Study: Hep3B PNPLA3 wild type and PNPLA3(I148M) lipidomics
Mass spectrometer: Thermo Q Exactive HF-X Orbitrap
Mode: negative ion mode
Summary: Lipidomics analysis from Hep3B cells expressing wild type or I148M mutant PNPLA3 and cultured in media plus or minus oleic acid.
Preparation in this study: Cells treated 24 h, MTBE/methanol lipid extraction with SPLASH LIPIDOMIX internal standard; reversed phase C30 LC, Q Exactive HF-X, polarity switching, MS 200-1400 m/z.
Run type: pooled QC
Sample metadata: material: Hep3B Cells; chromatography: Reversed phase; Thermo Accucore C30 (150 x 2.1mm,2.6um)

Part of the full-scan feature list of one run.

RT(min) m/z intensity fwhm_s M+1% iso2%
9.56 608.4506 7.1e4 7 - -
9.56 486.9965 5.5e4 15 - -
9.57 706.4663 1.4e5 11 48 -
9.59 721.5502 2.7e5 12 42 14
9.59 805.5341 1.3e5 5 - -
9.59 652.4557 9.8e4 14 50 -
9.59 896.4672 8.5e4 8 68 -
9.59 890.4493 5.1e4 7 - -
9.59 875.4877 5.0e4 6 - -
9.59 847.5462 4.1e4 12 - -
9.59 212.9642 3.9e4 11 - -
9.60 733.5035 2.1e5 8 40 -
9.60 666.4922 6.6e4 7 - -
9.60 964.4547 5.2e4 10 - -
9.60 807.4563 4.8e4 6 - -
9.60 527.4659 4.1e4 6 - -
9.60 530.3099 3.9e4 13 - -
9.62 869.5195 1.2e5 6 46 -
9.62 874.4836 5.0e4 11 - -
9.62 818.5549 4.6e4 10 - -
9.63 978.4926 6.5e4 11 - -
9.63 312.1719 4.4e4 4 - -
9.65 226.9655 4.7e4 7 - -
9.66 844.5226 6.5e4 10 - -
9.66 901.5065 5.5e4 6 - -
9.66 783.5867 4.7e4 21 - -
9.66 730.5031 4.1e4 7 - -
9.68 910.5035 1.1e5 27 - -
9.68 1019.2220 8.3e4 4 89 -
9.68 922.4833 5.4e4 6 - -
9.69 951.2343 2.3e5 6 92 77
9.69 854.4953 1.3e5 10 53 -
9.69 223.0279 8.9e4 7 - -
9.69 812.5440 6.1e4 12 - -
9.69 313.0782 5.8e4 10 - -
9.69 783.5003 4.5e4 5 - -
9.69 239.0592 4.3e4 13 - -
9.71 842.5161 3.4e5 27 46 -
9.71 904.4874 7.7e4 12 - -
9.71 295.2275 5.7e4 32 - -
9.71 771.5749 5.6e4 34 - -
9.72 715.5107 1.4e5 21 - -
9.72 221.8783 4.6e4 9 - -
9.74 1084.6628 3.5e5 8 64 25
9.74 780.5174 1.3e5 6 - -
9.74 893.5346 9.2e4 17 - -
9.75 793.5030 2.8e5 7 54 -
9.75 993.4932 1.9e5 5 - -
9.75 573.4155 1.4e5 9 40 -
9.75 1061.4804 1.1e5 5 - -
9.75 871.5385 6.1e4 5 - -
9.75 1038.6581 4.8e4 10 - -
9.76 804.4800 2.6e5 8 55 -
9.76 1339.7347 1.4e5 7 58 -
9.76 987.4760 1.0e5 5 - -
9.76 1587.0448 9.2e4 10 113 -
9.76 872.4666 9.1e4 8 - -
9.76 765.5762 9.0e4 11 - -
9.76 210.8835 8.1e4 21 - -
9.76 737.4561 7.8e4 7 - -
9.76 214.3797 7.2e4 3 - -
9.76 280.9828 6.4e4 39 - -
9.76 682.6183 5.5e4 6 - -
9.78 1225.7435 1.3e5 6 72 -
9.78 474.2853 1.1e5 7 - -
9.78 242.1757 5.9e4 9 - -
9.80 1622.0370 8.2e4 10 - -
9.80 302.8306 7.5e4 12 - -
9.80 831.6467 6.0e4 12 - -
9.82 763.6033 1.8e5 22 - -
9.82 859.5854 1.8e5 21 - -
9.82 901.5791 1.2e5 12 - -
9.82 794.5556 7.4e4 7 - -
9.82 311.2225 4.7e4 31 - -
9.84 819.5181 3.1e5 11 65 -
9.84 883.4550 1.9e5 8 - -
9.84 1081.4775 1.2e5 8 - -
9.84 1613.0619 9.3e4 8 147 -
9.84 744.5964 8.4e4 16 - -
9.84 220.8832 7.8e4 7 - -
9.84 743.6336 7.0e4 16 - -
9.84 911.5072 6.9e4 29 - -
9.84 313.2383 6.7e4 31 - -
9.85 861.5922 6.7e4 7 - -
9.85 806.5336 5.8e4 7 - -
9.87 967.4945 9.7e4 6 64 -
9.87 1790.0548 7.6e4 4 - -
9.87 1149.4653 7.1e4 4 - -
9.87 482.3352 5.7e4 19 - -
9.87 409.3110 4.9e4 4 - -
9.89 1019.5081 3.2e5 9 54 -
9.89 1013.4924 2.4e5 7 66 -
9.89 1768.0741 2.3e5 5 126 79
9.89 299.9188 2.1e5 81 - -
9.89 1087.4938 1.8e5 8 49 -
9.89 727.5997 1.5e5 16 - -
9.89 891.2396 1.4e5 7 - -
9.89 875.9294 1.2e5 5 - -
9.89 1572.0832 1.1e5 7 - -
9.89 829.5921 9.6e4 22 81 -
9.89 892.2569 7.8e4 4 - -
9.89 876.9164 7.8e4 6 - -
9.89 220.8893 7.2e4 6 - -
9.89 228.9053 6.5e4 13 - -
9.89 901.5052 6.3e4 6 - -
9.89 221.1348 5.1e4 6 - -
9.89 1639.0773 5.1e4 5 - -
9.89 233.9301 5.0e4 25 - -
9.89 748.6174 4.3e4 11 - -
9.90 860.5895 1.1e5 20 - -
9.90 1155.4821 8.0e4 5 - -
9.90 839.6180 7.8e4 17 - -
9.90 224.8797 6.3e4 4 - -
9.91 922.6109 1.1e5 15 59 -
9.91 764.6060 6.6e4 16 - -
9.93 900.5759 1.7e5 20 - -
9.93 872.4666 1.1e5 7 - -
9.93 737.5781 6.9e4 8 - -
9.93 940.4554 5.5e4 7 - -
9.93 236.9296 5.5e4 17 - -
9.93 312.1722 4.6e4 11 - -
9.93 229.1442 4.5e4 10 - -
9.94 804.4778 2.4e5 6 46 -
9.94 850.4856 7.6e4 10 - -
9.94 866.4500 5.6e4 5 - -
9.96 718.4820 2.5e5 7 - -
9.96 754.4637 1.4e5 11 61 -
9.96 664.4766 1.1e5 6 40 -
9.96 787.4747 6.2e4 14 - -
9.96 822.4512 6.2e4 8 - -
9.96 384.9350 5.4e4 7 - -
9.96 741.5274 5.3e4 9 - -
9.96 800.4749 4.9e4 6 - -
9.97 329.0324 8.6e4 13 - -
9.97 816.4357 4.6e4 5 - -
9.99 763.5616 2.0e5 7 47 -
9.99 868.5317 1.4e5 19 - -
9.99 310.9309 3.9e4 8 - -
9.99 977.5362 3.9e4 4 - -
10.02 780.4798 1.2e5 10 - -
10.02 740.5239 9.1e4 14 - -
10.02 676.4922 8.7e4 5 63 -
10.02 731.5507 8.1e4 8 - -
10.02 813.5507 6.8e4 5 - -
10.02 748.5704 6.6e4 14 - -
10.02 761.4970 6.1e4 7 - -
10.02 1298.7642 5.6e4 8 - -
10.02 848.4669 4.9e4 5 - -
10.02 264.9342 4.8e4 17 - -
10.02 462.3223 4.8e4 5 - -
10.04 1110.6907 7.2e4 11 - -
10.05 529.3895 8.6e4 7 - -
10.05 899.4852 6.0e4 5 - -
10.05 877.5029 5.6e4 5 - -
10.05 297.2431 4.7e4 10 - -
10.06 730.5476 2.0e5 10 - -
10.06 830.4939 1.8e5 8 - -
10.06 927.5220 6.4e4 5 - -
10.06 876.5002 5.7e4 8 - -
10.06 211.0970 5.0e4 49 - -
10.08 862.5601 2.6e5 12 50 20
10.08 759.5618 2.5e5 12 55 -
10.08 785.5357 1.9e5 9 - -
10.08 803.5540 1.3e5 21 - -
10.08 1588.0551 8.3e4 6 100 -
10.08 227.0920 6.6e4 18 - -
10.08 1090.4762 6.5e4 10 - -
10.08 280.9828 5.5e4 23 - -
10.08 269.2120 4.1e4 17 - -
10.09 824.0966 9.9e4 4 - -
10.09 926.5911 6.9e4 11 69 -
10.09 877.5772 4.9e4 6 - -
10.11 835.5314 3.0e5 12 - -
10.11 1604.0882 1.8e5 9 117 70
10.11 954.5025 1.7e5 10 61 -
10.11 845.5184 1.3e5 6 - -
10.11 1028.5069 1.2e5 12 45 -
10.11 831.6471 8.1e4 21 - -
10.11 908.5068 7.6e4 7 - -
10.11 878.5758 5.6e4 11 - -
10.11 1581.0877 4.9e4 7 - -
10.11 892.4777 4.4e4 6 - -
10.12 960.5194 2.3e5 12 62 -
10.12 781.4836 5.4e4 11 - -
10.12 271.2278 4.5e4 19 - -
10.12 206.3871 4.3e4 8 - -
10.14 814.5178 9.8e4 10 - -
10.14 1631.1083 9.1e4 6 - -
10.14 766.5298 8.5e4 13 - -
10.14 206.1414 7.9e4 12 - -
10.14 206.1358 7.8e4 15 - -
10.14 938.5245 7.5e4 11 - -
10.14 1204.6422 7.2e4 10 - -
10.14 1672.0764 4.8e4 4 131 -
10.14 825.9869 4.7e4 6 - -
10.15 1022.6613 3.5e5 8 68 20
10.15 1136.6553 2.5e5 9 54 35
10.15 1848.2127 1.0e5 5 98 70
10.15 724.4939 7.9e4 12 - -
10.17 825.4569 1.2e5 6 - -
